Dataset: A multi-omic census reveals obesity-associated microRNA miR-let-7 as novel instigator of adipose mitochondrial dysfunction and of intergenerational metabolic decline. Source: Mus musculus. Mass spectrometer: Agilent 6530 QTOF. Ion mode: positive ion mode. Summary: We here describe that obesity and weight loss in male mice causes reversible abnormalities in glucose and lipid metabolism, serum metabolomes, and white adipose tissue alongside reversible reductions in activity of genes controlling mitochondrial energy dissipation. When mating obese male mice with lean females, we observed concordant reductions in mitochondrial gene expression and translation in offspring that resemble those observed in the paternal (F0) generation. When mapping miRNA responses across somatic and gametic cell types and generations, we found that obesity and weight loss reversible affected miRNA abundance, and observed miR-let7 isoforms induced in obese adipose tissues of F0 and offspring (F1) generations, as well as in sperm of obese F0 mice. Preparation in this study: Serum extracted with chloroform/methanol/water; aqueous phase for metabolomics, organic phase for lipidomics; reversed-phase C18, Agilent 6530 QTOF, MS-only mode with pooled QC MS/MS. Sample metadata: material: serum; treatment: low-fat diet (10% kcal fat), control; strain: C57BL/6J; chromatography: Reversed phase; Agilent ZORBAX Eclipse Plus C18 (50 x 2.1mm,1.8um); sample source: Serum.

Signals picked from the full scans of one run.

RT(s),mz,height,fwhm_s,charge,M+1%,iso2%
389,362.333,7.1e2,5,-,-,-
389,382.272,1.9e3,3,-,-,-
389,118.089,1.1e3,5,-,-,-
390,173.079,7.5e2,5,-,-,-
390,261.139,7.2e2,2,-,-,-
390,293.171,8.9e2,3,-,-,-
390,511.099,8.2e2,2,-,-,-
391,416.372,9.2e2,2,-,-,-
391,335.205,8.9e2,3,-,-,-
391,421.317,1.3e3,6,-,-,-
391,337.230,1.1e3,5,-,-,-
391,358.369,7.0e2,3,-,-,-
392,297.241,9.8e2,6,-,-,-
392,136.052,7.0e2,5,-,-,-
392,351.212,9.7e2,16,-,-,-
392,512.335,7.5e2,2,-,-,-
392,335.214,9.2e2,3,-,-,-
392,257.301,8.2e2,2,-,-,-
393,508.267,8.5e2,5,-,-,-
393,267.162,7.9e2,5,-,-,-
393,360.339,2.5e3,7,1,35,40
393,507.255,1.4e3,4,-,-,-
393,217.108,7.0e2,6,-,-,-
393,227.126,2.1e3,27,-,-,-
394,305.173,2.3e3,3,-,-,-
394,283.192,1.4e3,4,-,-,-
394,300.219,8.8e2,3,-,-,-
394,521.261,7.8e2,4,-,-,-
395,471.172,1.5e3,3,-,-,-
395,195.172,1.4e3,1,-,-,-
395,309.135,9.8e2,5,-,-,-
395,395.253,9.6e2,3,-,-,-
395,340.358,9.9e2,4,-,-,-
395,393.243,7.1e2,5,-,-,-
395,327.192,6.9e2,3,-,-,-
396,943.990,1.4e3,26,-,-,-
396,360.350,1.4e3,2,-,-,-
396,494.324,3.8e3,3,1,35,-
396,516.304,1.3e3,4,-,-,-
396,121.171,1.2e3,9,-,-,-
396,332.214,9.5e2,4,-,-,-
396,487.174,7.3e2,2,-,-,-
397,434.330,7.5e2,2,-,-,-
397,271.159,7.4e2,8,-,-,-
397,331.224,1.0e3,6,-,-,-
397,395.261,9.1e2,4,-,-,-
397,806.474,7.0e2,4,-,-,-
398,209.189,3.8e3,3,-,-,-
398,153.127,7.2e2,4,-,-,-
398,312.360,1.2e3,2,-,-,-
398,184.984,1.0e3,2,-,-,-
399,106.086,7.3e2,8,-,-,-
399,487.180,7.5e2,2,-,-,-
399,417.295,7.0e2,6,-,-,-
400,64.081,8.6e2,5,-,-,-
400,275.169,1.3e3,4,-,-,-
400,114.070,1.1e3,2,-,-,-
400,145.118,8.0e2,3,-,-,-
400,458.281,8.2e2,2,-,-,-
400,261.135,7.0e2,6,-,-,-
401,145.077,1.5e3,4,-,-,-
401,393.244,1.1e3,4,-,-,-
401,487.189,1.1e3,5,-,-,-
401,508.273,7.2e2,4,-,-,-
401,114.066,1.5e3,7,-,-,-
401,468.418,1.5e3,3,-,-,-
401,521.272,1.0e3,3,-,-,-
402,520.341,2.0e3,3,-,-,-
402,568.339,1.3e3,2,1,39,-
402,178.122,8.8e2,10,-,-,-
402,275.164,1.3e3,13,-,-,-
402,184.987,8.3e2,2,-,-,-
402,360.331,7.8e2,5,-,-,-
403,191.179,3.7e3,4,-,-,-
403,353.213,3.1e3,4,-,-,-
403,297.243,1.6e3,4,1,29,-
403,455.310,8.7e2,8,-,-,-
403,351.215,1.1e3,5,-,-,-
403,253.216,8.1e2,3,-,-,-
403,135.116,8.0e2,4,-,-,-
403,227.198,7.6e2,3,-,-,-
403,121.168,1.0e3,9,-,-,-
404,482.329,7.9e2,2,-,-,-
404,422.322,7.2e2,4,-,-,-
404,170.097,2.2e3,2,-,-,-
404,381.261,1.9e3,4,1,34,-
404,376.304,1.4e3,5,1,38,-
404,376.308,1.8e3,3,-,-,-
404,397.237,1.0e3,3,-,-,-
405,395.254,1.5e3,9,-,-,-
405,1035.756,1.0e3,3,1,43,-
405,355.257,9.0e2,1,-,-,-
405,147.076,1.2e3,3,-,-,-
405,1034.744,9.6e2,7,-,-,-
405,353.228,8.5e2,3,-,-,-
405,323.164,2.2e3,5,-,-,-
405,285.205,1.7e3,6,-,-,-
405,393.246,1.3e3,3,-,-,-
405,184.984,1.1e3,7,-,-,-
405,746.446,8.0e2,4,-,-,-
406,544.340,3.5e3,3,1,41,-
406,399.356,1.4e3,3,-,-,-
406,422.333,9.8e2,2,-,-,-
406,321.237,9.2e2,5,-,-,-
406,90.508,8.5e2,11,-,-,-
406,335.218,9.0e2,5,-,-,-
406,746.436,7.4e2,3,-,-,-
407,406.210,7.3e2,2,-,-,-
407,319.219,8.6e2,2,-,-,-
407,281.175,8.4e2,1,-,-,-
407,393.251,1.1e3,3,-,-,-
408,140.066,9.0e2,4,-,-,-
408,363.215,2.3e3,2,-,-,-
408,382.440,2.0e3,2,-,-,-
408,275.163,1.9e3,7,-,-,-
408,229.270,6.9e2,5,-,-,-
408,145.115,1.0e3,4,-,-,-
408,182.188,7.1e2,9,-,-,-
409,342.370,1.2e3,13,-,-,-
409,145.080,1.6e3,3,-,-,-
409,184.987,9.8e2,5,-,-,-
410,209.154,2.8e3,2,-,-,-
410,60.045,3.3e3,47,-,-,-
410,422.324,8.9e2,6,-,-,-
410,443.309,8.5e2,3,-,-,-
410,273.168,7.3e2,2,-,-,-
411,114.068,1.2e3,13,-,-,-
411,417.301,1.0e3,4,-,-,-
411,321.235,7.4e2,3,-,-,-
411,303.152,7.4e2,2,-,-,-
411,538.277,6.9e2,2,-,-,-
411,997.683,9.2e2,4,-,-,-
411,411.249,8.5e2,12,-,-,-
412,455.309,1.2e3,10,-,-,-
412,486.193,7.9e2,7,-,-,-
412,352.339,2.0e3,19,-,-,-
412,340.367,1.1e3,2,-,-,-
412,307.185,7.6e2,4,-,-,-
413,487.171,6.9e2,8,-,-,-
413,501.165,1.2e3,9,-,-,-
413,481.351,9.0e2,2,-,-,-
413,103.129,8.3e2,4,-,-,-
413,178.121,8.2e2,13,-,-,-
413,319.228,1.2e3,4,-,-,-
413,145.110,9.1e2,3,-,-,-
414,997.686,9.1e2,4,-,-,-
414,243.133,7.5e2,9,-,-,-
414,158.152,9.2e2,21,-,-,-
414,287.162,8.7e2,2,-,-,-
414,118.086,7.7e2,10,-,-,-
414,809.443,7.4e2,4,-,-,-
414,354.287,2.4e3,2,-,-,-
414,804.485,1.2e3,6,1,59,-
414,355.278,9.3e2,2,-,-,-
414,1013.669,7.2e2,13,-,-,-
415,227.127,1.8e3,9,-,-,-
415,922.549,1.0e3,4,-,-,-
415,359.237,9.2e2,1,-,-,-
415,353.340,7.1e2,14,-,-,-
415,229.273,6.9e2,2,-,-,-
415,197.154,8.9e2,3,-,-,-
415,315.196,1.4e3,2,-,-,-
415,184.988,1.4e3,8,-,-,-
415,406.205,1.3e3,16,-,-,-
416,261.132,8.5e2,11,-,-,-
416,136.052,7.6e2,2,-,-,-
416,393.245,1.9e3,5,-,-,-
416,327.200,8.4e2,6,-,-,-
416,182.190,8.3e2,2,-,-,-
416,353.249,8.2e2,3,-,-,-
417,319.224,1.4e3,21,-,-,-
417,122.093,1.3e3,19,-,-,-
417,371.258,8.1e2,4,-,-,-
417,257.301,8.0e2,8,-,-,-
417,422.327,9.0e2,2,-,-,-
417,321.210,9.8e2,3,-,-,-
417,333.206,7.1e2,7,-,-,-
418,145.077,1.7e3,15,-,-,-
418,443.301,1.5e3,9,-,-,-
418,297.241,9.5e2,2,-,-,-
418,518.322,1.3e3,4,-,-,-
418,422.319,8.2e2,4,-,-,-
418,335.217,7.6e2,5,-,-,-
418,899.444,1.1e3,13,-,-,-
418,298.346,7.4e2,2,-,-,-
419,145.115,1.0e3,2,-,-,-
419,452.518,3.3e3,2,1,28,-
419,496.341,2.5e3,5,-,-,-
419,186.980,8.0e2,4,-,-,-
419,64.082,9.5e2,13,-,-,-
419,297.245,9.4e2,2,-,-,-
419,997.694,9.1e2,13,1,85,-
420,416.297,1.2e3,4,-,-,-
420,90.507,1.0e3,3,-,-,-
420,186.984,7.5e2,4,-,-,-
420,493.148,3.2e3,2,1,24,-
420,59.061,1.7e3,3,-,-,-
420,707.464,7.8e2,2,-,-,-
420,325.225,2.9e3,2,-,-,-
420,555.318,2.0e3,2,-,-,-
